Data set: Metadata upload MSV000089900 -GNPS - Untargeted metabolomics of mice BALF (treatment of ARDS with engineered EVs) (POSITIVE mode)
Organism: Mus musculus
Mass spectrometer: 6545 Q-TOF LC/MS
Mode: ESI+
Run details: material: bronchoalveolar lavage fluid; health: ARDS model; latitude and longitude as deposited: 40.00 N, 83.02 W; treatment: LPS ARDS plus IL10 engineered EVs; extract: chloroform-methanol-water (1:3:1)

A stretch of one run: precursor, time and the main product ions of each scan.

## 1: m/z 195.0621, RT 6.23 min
[56.965 92 | 84.959 999 | 98.987 41 | 112.962 73 | 120.928 157 | 130.965 73 | 132.960 207 | 136.048 44 | 144.923 85 | 144.938 80 | 148.957 256 | 158.949 104 | 162.902 127 | 162.952 45 | 164.994 48 | 166.961 56]

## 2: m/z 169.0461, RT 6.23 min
[60.938 78 | 74.932 186 | 88.998 233 | 90.904 241 | 90.946 163 | 102.947 69 | 108.970 116 | 116.931 160 | 118.920 832 | 119.008 999 | 122.952 151 | 133.022 379 | 136.929 666 | 137.017 112 | 137.032 103 | 138.964 100 | 150.909 167 | 151.032 84]

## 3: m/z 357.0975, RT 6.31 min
[189.041 42 | 233.070 146 | 277.094 146 | 321.121 999]

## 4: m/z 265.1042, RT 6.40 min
[98.975 225 | 144.978 194 | 147.022 180 | 158.997 183 | 170.912 263 | 177.085 523 | 201.003 241 | 204.888 260 | 204.974 188 | 210.888 390 | 214.919 544 | 214.935 287 | 218.895 212 | 228.869 360 | 228.952 215 | 232.992 250 | 247.003 183 | 265.104 999]

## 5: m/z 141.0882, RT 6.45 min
[56.963 127 | 68.982 415 | 74.929 529 | 76.926 999 | 76.996 207 | 78.985 278 | 79.011 486 | 84.956 210 | 89.014 278 | 90.902 135 | 95.009 622 | 96.923 125 | 97.967 620 | 107.010 511 | 108.978 834 | 109.020 109 | 122.912 527 | 122.949 299]

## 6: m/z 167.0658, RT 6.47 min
[58.940 139 | 82.958 155 | 84.960 999 | 88.952 839 | 102.942 179 | 102.997 235 | 104.958 229 | 105.009 148 | 106.973 443 | 107.026 217 | 108.949 281 | 116.991 161 | 134.943 189 | 135.018 122 | 136.984 511 | 138.919 238 | 138.966 238 | 149.022 319]

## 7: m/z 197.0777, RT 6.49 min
[83.008 488 | 84.959 674 | 98.983 380 | 113.963 557 | 117.029 315 | 118.918 314 | 125.022 585 | 131.010 323 | 132.886 108 | 133.023 298 | 136.930 373 | 146.957 999 | 150.905 229 | 153.056 456 | 164.941 318 | 166.941 165 | 178.909 432 | 179.038 304]

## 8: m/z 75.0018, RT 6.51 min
[64.992 178 | 75.001 999]

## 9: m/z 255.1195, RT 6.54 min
[84.958 999 | 118.919 338 | 123.043 359 | 124.079 271 | 145.901 375 | 170.871 604 | 170.901 415 | 174.880 338 | 181.084 331 | 187.878 330 | 195.909 378 | 204.897 456 | 204.981 335 | 205.193 315 | 208.964 265 | 218.943 274 | 219.982 300 | 255.119 803]

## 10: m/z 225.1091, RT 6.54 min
[58.958 382 | 61.009 140 | 82.944 155 | 84.960 508 | 111.936 159 | 112.965 257 | 134.943 186 | 136.927 172 | 146.934 254 | 160.024 182 | 160.934 174 | 178.914 551 | 178.946 253 | 190.909 224 | 192.900 399 | 192.937 390 | 206.884 139 | 225.108 999]

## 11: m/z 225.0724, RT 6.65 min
[84.958 528 | 131.082 279 | 132.890 440 | 138.129 298 | 150.915 392 | 160.942 253 | 170.935 212 | 183.913 225 | 188.927 135 | 188.982 364 | 189.009 110 | 192.938 999 | 193.115 208 | 195.004 392 | 206.876 499 | 206.889 399 | 207.095 234 | 225.073 680]

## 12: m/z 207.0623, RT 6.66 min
[68.981 284 | 72.079 437 | 84.958 993 | 112.967 244 | 115.073 865 | 116.973 486 | 124.987 321 | 126.956 234 | 128.957 999 | 142.961 481 | 144.912 191 | 170.935 303 | 171.117 483 | 174.960 682 | 174.988 627 | 188.907 727 | 194.906 622 | 207.059 377]

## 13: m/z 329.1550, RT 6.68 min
[80.022 589 | 93.032 404 | 94.039 428 | 95.047 701 | 137.054 363 | 165.052 760 | 165.997 383 | 183.061 786 | 197.076 510 | 228.825 454 | 230.018 384 | 255.120 999 | 274.907 471 | 278.898 626 | 278.939 441 | 292.889 609 | 292.911 333 | 295.349 508]

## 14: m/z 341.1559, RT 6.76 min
[95.088 78 | 103.039 109 | 149.055 67 | 155.069 52 | 179.069 67 | 179.991 160 | 183.061 341 | 209.078 999 | 229.835 154 | 244.920 112 | 253.718 54 | 272.904 74 | 273.939 57 | 286.862 101 | 290.911 112 | 295.091 61 | 303.886 71 | 341.155 472]

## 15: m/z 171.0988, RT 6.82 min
[74.931 234 | 83.046 116 | 84.958 56 | 90.993 56 | 104.958 128 | 113.049 60 | 120.955 237 | 121.003 320 | 122.967 999 | 124.937 67 | 133.022 78 | 134.941 153 | 135.015 131 | 138.962 122 | 140.965 70 | 152.980 233 | 153.029 128 | 155.036 81]

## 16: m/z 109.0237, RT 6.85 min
[76.927 162 | 76.949 9 | 79.013 145 | 84.960 54 | 88.051 16 | 90.979 46 | 92.985 124 | 93.029 12 | 109.024 999]

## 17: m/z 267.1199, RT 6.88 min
[118.924 266 | 127.040 256 | 128.968 67 | 134.941 358 | 136.930 219 | 179.102 407 | 189.053 67 | 194.874 257 | 194.942 187 | 204.954 230 | 209.078 578 | 213.007 79 | 216.938 497 | 216.956 199 | 220.882 288 | 230.954 90 | 234.953 193 | 267.121 999]

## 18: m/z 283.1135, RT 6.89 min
[74.929 357 | 84.960 384 | 123.040 266 | 160.936 360 | 168.879 424 | 172.963 393 | 182.895 270 | 193.084 309 | 198.925 275 | 200.799 386 | 200.926 352 | 204.909 749 | 209.076 999 | 214.944 397 | 216.916 411 | 232.954 756 | 241.885 471 | 264.927 301]

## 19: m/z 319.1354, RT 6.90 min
[130.099 91 | 171.095 59 | 218.887 49 | 250.907 119 | 250.926 64 | 257.865 56 | 266.916 42 | 268.883 67 | 268.916 211 | 272.911 67 | 273.085 53 | 273.129 69 | 276.857 50 | 282.921 49 | 287.109 999 | 319.135 134]

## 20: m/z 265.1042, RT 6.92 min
[89.022 718 | 110.975 318 | 111.076 141 | 136.931 197 | 173.058 150 | 177.084 142 | 178.951 151 | 186.941 134 | 192.895 305 | 196.860 105 | 197.877 107 | 212.948 122 | 213.902 130 | 214.917 122 | 214.930 165 | 219.102 123 | 228.946 163 | 265.104 999]

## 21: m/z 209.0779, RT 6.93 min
[84.961 999 | 104.991 330 | 106.990 197 | 109.064 308 | 115.039 119 | 134.069 120 | 134.931 132 | 146.981 367 | 147.059 131 | 161.002 305 | 161.037 264 | 163.014 207 | 170.931 224 | 172.936 189 | 172.953 178 | 173.011 201 | 176.957 272 | 209.079 816]

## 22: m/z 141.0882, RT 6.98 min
[64.996 65 | 67.974 497 | 74.929 205 | 76.926 999 | 76.996 432 | 78.967 652 | 79.014 818 | 92.932 255 | 97.063 163 | 97.083 111 | 109.022 477 | 109.144 97 | 122.922 115 | 122.949 656 | 122.993 175 | 129.001 331]

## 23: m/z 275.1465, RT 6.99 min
[52.999 71 | 82.979 82 | 84.956 196 | 101.062 71 | 141.117 171 | 183.058 99 | 206.054 92 | 206.894 52 | 209.080 100 | 224.929 130 | 224.945 82 | 225.013 100 | 236.849 88 | 242.919 58 | 242.937 54 | 254.897 95 | 257.075 127 | 275.146 999]

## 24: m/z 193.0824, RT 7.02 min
[52.937 270 | 84.959 786 | 86.990 352 | 120.936 302 | 127.949 157 | 128.985 362 | 131.010 999 | 152.810 50 | 154.970 330 | 160.963 110 | 160.980 418 | 174.997 107 | 175.177 138 | 179.026 206 | 193.084 197]

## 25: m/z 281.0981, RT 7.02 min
[90.975 71 | 135.041 138 | 136.924 107 | 182.934 104 | 188.910 85 | 193.082 63 | 198.931 233 | 199.931 121 | 212.946 562 | 213.054 84 | 216.940 427 | 218.803 75 | 218.908 60 | 230.904 57 | 230.956 999 | 234.947 63 | 244.973 67 | 281.098 556]

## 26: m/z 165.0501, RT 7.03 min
[56.942 760 | 60.985 139 | 68.982 224 | 84.958 179 | 86.952 725 | 87.955 143 | 88.969 999 | 100.933 381 | 101.009 346 | 102.969 217 | 103.015 563 | 116.993 471 | 117.028 701 | 132.902 577 | 133.022 147 | 146.957 326 | 147.006 280 | 161.095 218]

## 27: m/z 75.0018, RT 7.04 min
[50.973 83 | 51.055 33 | 75.002 999]

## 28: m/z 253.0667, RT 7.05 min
[60.079 217 | 80.947 231 | 84.959 991 | 131.082 216 | 174.953 675 | 188.911 349 | 188.942 543 | 188.965 220 | 190.936 231 | 204.988 691 | 206.937 231 | 206.978 276 | 208.912 254 | 216.939 305 | 225.902 945 | 226.895 999 | 234.926 430 | 234.955 394]

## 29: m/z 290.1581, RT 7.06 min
[95.084 243 | 115.075 510 | 139.110 428 | 146.098 340 | 167.107 324 | 169.084 999 | 182.868 274 | 194.865 358 | 203.948 306 | 218.882 210 | 224.886 328 | 227.128 401 | 228.190 213 | 230.861 515 | 235.859 246 | 237.105 296 | 253.937 367 | 257.927 382]

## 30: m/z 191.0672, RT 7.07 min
[54.943 262 | 62.982 357 | 84.959 999 | 100.990 293 | 116.929 173 | 121.063 171 | 124.968 193 | 127.004 309 | 128.943 392 | 128.986 188 | 130.990 384 | 134.940 174 | 136.931 369 | 144.964 346 | 170.931 212 | 172.931 905 | 172.956 178 | 179.940 171]

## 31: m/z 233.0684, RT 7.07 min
[58.064 195 | 58.958 330 | 70.979 933 | 84.958 759 | 96.995 174 | 112.989 179 | 129.001 135 | 129.021 999 | 136.934 152 | 140.917 261 | 143.036 130 | 165.031 330 | 181.902 178 | 187.064 954 | 196.993 188 | 205.876 135 | 214.918 305 | 233.066 310]

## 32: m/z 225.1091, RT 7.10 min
[84.958 265 | 88.951 277 | 97.064 420 | 111.004 510 | 135.026 379 | 136.978 92 | 144.899 185 | 149.054 168 | 167.068 178 | 174.962 576 | 179.067 285 | 179.139 118 | 182.907 132 | 189.002 201 | 189.033 182 | 196.954 108 | 206.947 123 | 225.110 999]

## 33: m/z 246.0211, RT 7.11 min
[84.957 440 | 86.955 335 | 118.069 84 | 127.953 232 | 140.911 103 | 152.192 94 | 156.012 143 | 165.940 241 | 166.890 208 | 170.927 482 | 171.912 215 | 177.979 461 | 181.930 239 | 195.990 135 | 203.925 82 | 210.006 231 | 228.900 105 | 246.025 999]

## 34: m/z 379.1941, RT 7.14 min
[166.064 34 | 194.951 31 | 301.813 66 | 310.919 47 | 321.117 33 | 324.844 33 | 325.870 39 | 328.887 100 | 347.167 774 | 348.169 45 | 379.193 999]

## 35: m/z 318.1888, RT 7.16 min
[60.070 293 | 150.001 563 | 192.934 483 | 210.094 999 | 217.923 548 | 225.923 608 | 254.937 453 | 263.706 613 | 263.931 305 | 264.937 440 | 267.917 392 | 268.121 615 | 268.908 436 | 269.034 363 | 273.048 455 | 281.952 352 | 282.950 540 | 318.189 371]

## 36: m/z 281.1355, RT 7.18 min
[76.927 86 | 98.973 82 | 111.006 135 | 123.040 65 | 187.926 119 | 193.044 63 | 198.930 323 | 204.996 112 | 212.946 385 | 216.870 161 | 216.940 463 | 220.910 107 | 223.092 265 | 230.913 112 | 230.954 999 | 235.089 85 | 244.975 80 | 281.136 512]

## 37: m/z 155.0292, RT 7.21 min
[95.008 81 | 110.987 45 | 122.928 373 | 123.003 999 | 124.962 42 | 130.973 41 | 136.930 115 | 137.013 57 | 155.028 423]

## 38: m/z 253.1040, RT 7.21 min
[126.909 15 | 178.890 17 | 179.065 89 | 202.939 24 | 216.863 28 | 218.895 23 | 220.855 24 | 220.886 17 | 220.939 136 | 220.997 20 | 230.027 53 | 234.911 53 | 234.952 12 | 234.994 16 | 236.934 65 | 244.915 36 | 250.952 16 | 253.104 999]

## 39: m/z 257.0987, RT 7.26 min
[84.958 385 | 137.040 55 | 147.032 90 | 147.080 90 | 157.979 236 | 167.065 123 | 174.880 67 | 178.909 122 | 188.909 134 | 193.055 50 | 208.991 142 | 220.884 145 | 220.983 109 | 224.915 104 | 229.882 89 | 234.959 137 | 238.868 53 | 257.098 999]

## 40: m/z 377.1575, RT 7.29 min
[139.034 67 | 206.883 45 | 215.016 80 | 258.099 99 | 265.831 64 | 279.873 58 | 296.865 48 | 297.844 68 | 306.837 44 | 308.925 58 | 308.952 106 | 326.904 91 | 331.149 74 | 340.915 55 | 345.136 73 | 354.743 61 | 358.918 100 | 377.158 999]

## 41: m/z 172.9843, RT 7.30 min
[56.965 145 | 71.083 102 | 79.050 77 | 84.959 59 | 86.990 168 | 106.987 153 | 108.976 250 | 113.992 78 | 122.952 113 | 124.964 999 | 128.969 67 | 129.926 105 | 136.971 96 | 140.958 358 | 142.928 96 | 145.933 104 | 154.975 634 | 163.885 91]

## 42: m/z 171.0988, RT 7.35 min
[90.994 102 | 104.959 104 | 106.959 185 | 111.077 81 | 116.932 135 | 118.917 116 | 120.952 206 | 121.003 315 | 122.969 999 | 135.019 239 | 138.964 206 | 139.017 190 | 140.965 81 | 152.978 545 | 153.029 91 | 171.099 119]

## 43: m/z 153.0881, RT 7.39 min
[68.996 133 | 74.928 88 | 75.000 80 | 84.958 223 | 88.952 999 | 90.992 122 | 97.064 102 | 102.943 77 | 102.997 209 | 103.014 124 | 104.958 395 | 105.013 225 | 107.028 129 | 111.076 164 | 121.004 372 | 122.953 112 | 122.967 378 | 135.019 217]

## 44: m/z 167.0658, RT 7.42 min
[84.960 999 | 88.952 633 | 88.999 92 | 89.966 77 | 102.936 90 | 103.004 87 | 104.952 117 | 105.009 228 | 106.972 433 | 108.933 145 | 116.954 98 | 118.986 116 | 120.953 257 | 134.939 107 | 135.021 201 | 136.984 516 | 149.021 271 | 167.065 188]

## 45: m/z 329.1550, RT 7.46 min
[80.022 275 | 123.042 266 | 125.020 322 | 137.054 207 | 165.052 184 | 183.061 999 | 203.918 193 | 248.910 190 | 255.118 244 | 258.839 202 | 260.908 187 | 264.887 305 | 264.971 165 | 266.923 293 | 292.822 220 | 292.921 463 | 310.931 175 | 329.154 644]

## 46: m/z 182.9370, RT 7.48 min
[85.960 53 | 132.975 127 | 133.022 46 | 136.930 524 | 147.040 78 | 150.918 69 | 150.940 218 | 150.993 115 | 151.038 714 | 154.974 55 | 164.945 138 | 164.978 121 | 164.994 56 | 165.013 69 | 165.051 403 | 165.087 75 | 166.938 239 | 182.937 999]

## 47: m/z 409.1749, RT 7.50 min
[126.058 32 | 153.086 49 | 186.087 41 | 200.101 47 | 201.078 31 | 233.068 211 | 259.083 66 | 273.123 30 | 281.146 40 | 290.031 33 | 329.821 62 | 330.831 28 | 341.910 32 | 361.145 66 | 365.148 149 | 377.177 106 | 391.189 39 | 409.180 999]

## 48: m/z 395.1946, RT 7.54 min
[186.087 45 | 215.089 82 | 273.839 41 | 317.155 41 | 347.164 40 | 377.177 999]

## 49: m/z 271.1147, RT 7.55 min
[94.064 797 | 101.008 348 | 123.041 526 | 151.055 617 | 162.894 999 | 176.949 386 | 184.827 323 | 201.891 640 | 206.819 300 | 206.982 290 | 210.902 273 | 211.028 536 | 220.924 726 | 224.902 326 | 225.924 599 | 242.919 278 | 252.906 853 | 252.974 539]

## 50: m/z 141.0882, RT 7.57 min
[59.006 373 | 63.944 348 | 69.018 201 | 76.927 999 | 79.011 269 | 82.942 370 | 82.963 183 | 89.017 334 | 90.975 280 | 93.936 271 | 96.929 246 | 97.066 201 | 101.962 232 | 109.022 463 | 122.910 197 | 122.943 291 | 122.955 280 | 122.993 262]

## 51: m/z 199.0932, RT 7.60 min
[67.052 140 | 84.959 999 | 110.068 167 | 117.921 231 | 120.953 748 | 124.941 180 | 134.941 219 | 137.039 210 | 137.077 214 | 142.945 175 | 150.962 613 | 152.901 255 | 166.959 525 | 166.992 128 | 167.968 122 | 180.978 220 | 181.012 196 | 199.096 375]

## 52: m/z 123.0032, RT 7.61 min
[58.953 999 | 62.980 140 | 64.999 217 | 75.002 174 | 76.996 292 | 78.982 56 | 79.053 53 | 84.958 50 | 90.903 732 | 90.979 199 | 92.995 62 | 102.996 86 | 104.956 45 | 105.016 62 | 116.932 106 | 120.934 130]

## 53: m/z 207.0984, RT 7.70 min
[56.963 137 | 68.979 582 | 84.959 942 | 100.992 399 | 114.908 202 | 118.935 134 | 122.942 188 | 135.017 142 | 142.940 149 | 144.941 136 | 156.975 686 | 160.972 326 | 161.951 221 | 162.901 256 | 174.963 212 | 174.986 386 | 188.938 231 | 207.097 999]

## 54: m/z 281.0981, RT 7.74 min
[170.897 129 | 175.022 115 | 184.886 187 | 188.910 181 | 193.116 109 | 198.928 321 | 202.915 116 | 212.947 999 | 216.940 533 | 216.962 197 | 226.961 205 | 230.956 963 | 244.972 102 | 245.150 121 | 248.982 122 | 262.947 114 | 263.118 126 | 281.099 519]

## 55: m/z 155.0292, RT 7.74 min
[74.999 53 | 119.009 44 | 122.929 145 | 123.003 999 | 136.930 152 | 137.008 58 | 138.963 52 | 155.029 433]

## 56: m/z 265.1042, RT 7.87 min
[74.928 265 | 84.958 301 | 98.977 591 | 130.887 286 | 151.022 772 | 173.009 429 | 175.911 491 | 186.922 268 | 200.959 881 | 202.890 357 | 203.109 282 | 203.967 300 | 205.067 459 | 205.883 907 | 207.060 339 | 219.890 331 | 248.081 294 | 265.105 999]

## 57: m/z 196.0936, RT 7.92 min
[74.929 43 | 124.952 14 | 149.958 9 | 151.033 8 | 152.004 74 | 163.978 108 | 164.050 35 | 165.031 53 | 175.969 17 | 177.920 20 | 178.064 39 | 179.914 55 | 179.965 78 | 196.095 999]

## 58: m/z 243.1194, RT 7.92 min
[57.069 148 | 74.929 100 | 84.958 94 | 123.079 96 | 136.906 131 | 153.075 143 | 178.880 145 | 178.927 88 | 178.953 82 | 192.936 159 | 192.953 117 | 194.880 113 | 199.890 196 | 206.957 79 | 210.942 154 | 222.862 113 | 224.917 174 | 243.119 999]

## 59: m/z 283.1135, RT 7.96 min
[111.007 173 | 137.093 295 | 138.971 87 | 177.022 83 | 177.083 389 | 178.901 244 | 179.054 394 | 200.930 324 | 204.979 511 | 209.076 999 | 214.946 223 | 221.885 104 | 223.089 92 | 226.907 347 | 227.018 182 | 245.994 95 | 250.912 148 | 283.111 388]

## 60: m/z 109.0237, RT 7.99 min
[67.053 116 | 76.926 211 | 77.052 26 | 79.013 396 | 84.958 209 | 88.967 54 | 90.979 82 | 95.003 41 | 102.005 92 | 107.006 93 | 109.024 999]
